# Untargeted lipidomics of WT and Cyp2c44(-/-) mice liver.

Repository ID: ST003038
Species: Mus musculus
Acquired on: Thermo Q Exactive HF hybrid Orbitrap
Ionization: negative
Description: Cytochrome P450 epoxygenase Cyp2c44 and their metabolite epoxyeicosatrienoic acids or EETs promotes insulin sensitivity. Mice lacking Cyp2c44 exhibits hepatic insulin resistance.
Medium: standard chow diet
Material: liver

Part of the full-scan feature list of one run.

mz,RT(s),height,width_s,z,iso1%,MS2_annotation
411.313,398,1.8e6,21,-,-,
606.378,398,1.5e6,5,1,31,
402.302,398,1.5e6,5,-,-,C25H40NO3-
381.266,399,2.1e6,5,1,26,C22H37O5-
329.250,399,1.6e6,6,-,-,
872.531,399,1.4e6,7,1,49,
554.383,401,2.3e6,6,1,32,C27H57NO8P-
299.260,402,3.7e6,6,1,19,
582.378,403,5.6e6,5,1,31,LPC 19:0; C27H56NO7P [M+HCOO]-
459.289,403,5.0e6,5,1,26,
509.422,403,3.0e6,12,-,-,C31H57O5-
486.308,403,2.1e6,6,1,29,
383.281,403,1.5e6,6,1,25,
428.318,403,1.4e6,5,-,-,
464.315,404,3.4e6,5,1,29,C23H47NO6P-
881.499,404,1.7e6,5,1,57,
874.547,405,1.8e6,9,1,51,
646.428,406,1.6e6,5,-,-,
494.326,410,5.4e6,5,1,28,LPE 19:0; C24H50NO7P [M-H]-
459.289,410,4.5e6,5,1,29,
466.331,410,3.1e6,5,1,30,
469.318,410,2.6e6,5,1,29,
486.308,410,1.4e6,6,-,-,
786.494,411,4.7e6,5,1,43,
931.520,411,2.2e6,7,1,51,
299.260,412,2.0e6,6,1,19,C18H35O3-
774.494,417,1.5e6,5,1,48,
834.551,418,1.3e7,8,1,47,
481.427,418,4.3e6,12,1,34,
423.385,421,7.3e6,11,1,30,
469.317,421,5.5e6,4,-,-,C26H45O7-
882.552,421,3.5e6,5,1,53,
453.323,421,3.0e6,4,1,28,
353.270,421,2.2e6,10,1,22,
405.302,421,1.8e6,4,1,24,
874.547,421,1.7e6,6,-,-,
860.566,421,1.4e6,14,1,47,
339.255,422,6.7e6,7,1,24,C20H35O4-
495.443,422,5.7e6,5,1,37,C31H59O4-
537.453,422,3.5e6,7,1,33,C33H61O5-
403.271,422,2.6e6,7,1,22,
341.307,422,2.6e6,7,1,23,
820.515,422,2.3e6,12,-,-,
255.233,423,2.1e7,4,1,16,
453.396,423,1.8e7,5,1,30,C28H53O4-
357.281,423,9.4e6,4,1,25,
493.427,423,5.5e6,6,1,33,C31H57O4-
301.239,423,2.8e6,4,-,-,C17H33O4-
830.520,423,1.6e6,14,1,51,
596.393,424,1.0e7,5,1,30,LPC 20:0; C28H58NO7P [M+HCOO]-
665.427,424,1.4e6,8,1,40,
537.489,424,1.4e6,4,-,-,
832.536,425,8.5e6,4,1,47,
462.327,425,2.9e6,5,-,-,
746.498,425,2.5e6,8,1,43,C39H73NO10P-
551.469,425,2.2e6,8,1,38,C34H63O5-
488.342,425,2.1e6,4,1,25,
511.437,425,1.6e6,9,-,-,C31H59O5-
565.484,425,1.5e6,5,1,46,C35H65O5-
838.524,425,1.5e6,9,1,50,
609.510,425,1.3e6,8,1,37,
281.249,426,5.9e7,4,1,20,
563.504,426,1.3e7,5,-,-,C36H67O4-
794.499,426,8.2e6,5,1,48,
327.255,426,7.2e6,4,1,20,C19H35O4-
367.286,426,4.4e6,8,1,24,
355.322,426,2.3e6,5,1,26,C22H43O3-
836.510,426,2.0e6,8,1,43,
813.472,426,1.8e6,4,1,59,PG 40:10; C46H71O10P [M-H]-
744.483,426,1.7e6,5,1,41,
898.547,426,1.7e6,6,1,53,
525.453,426,1.6e6,6,1,35,
772.513,426,1.6e6,6,1,41,
770.498,426,1.4e6,7,1,51,
231.932,426,1.4e6,18,-,-,
601.411,426,1.4e6,3,-,-,
491.320,427,3.3e6,5,1,27,
381.174,427,2.8e6,6,1,26,
825.473,427,2.1e6,3,-,-,PG 41:11; C47H71O10P [M-H]-
627.405,427,1.6e6,4,-,-,
805.524,427,1.3e6,5,1,42,
465.305,428,6.3e8,4,1,31,
871.614,428,6.8e6,3,-,-,
858.552,428,2.7e6,15,1,53,
823.616,428,1.4e6,4,-,-,
437.401,429,1.7e6,5,-,-,
508.341,430,5.2e6,5,1,28,LPE 20:0; C25H52NO7P [M-H]-
341.270,431,2.7e6,5,1,21,
810.494,431,2.3e6,21,1,49,
814.525,431,1.7e6,26,-,-,C43H77NO11P-
467.411,432,1.8e6,8,1,32,
736.520,433,1.5e8,4,1,47,
762.535,433,1.2e7,4,1,49,
933.535,433,3.6e6,7,1,55,
877.509,433,1.9e6,7,1,53,
393.279,434,2.1e6,6,1,25,
931.519,434,1.8e6,6,1,56,
839.488,435,2.1e7,5,1,53,PG 42:11; C48H73O10P [M-H]-
812.509,435,2.0e6,20,1,46,
367.286,435,1.8e6,5,1,27,C22H39O4-
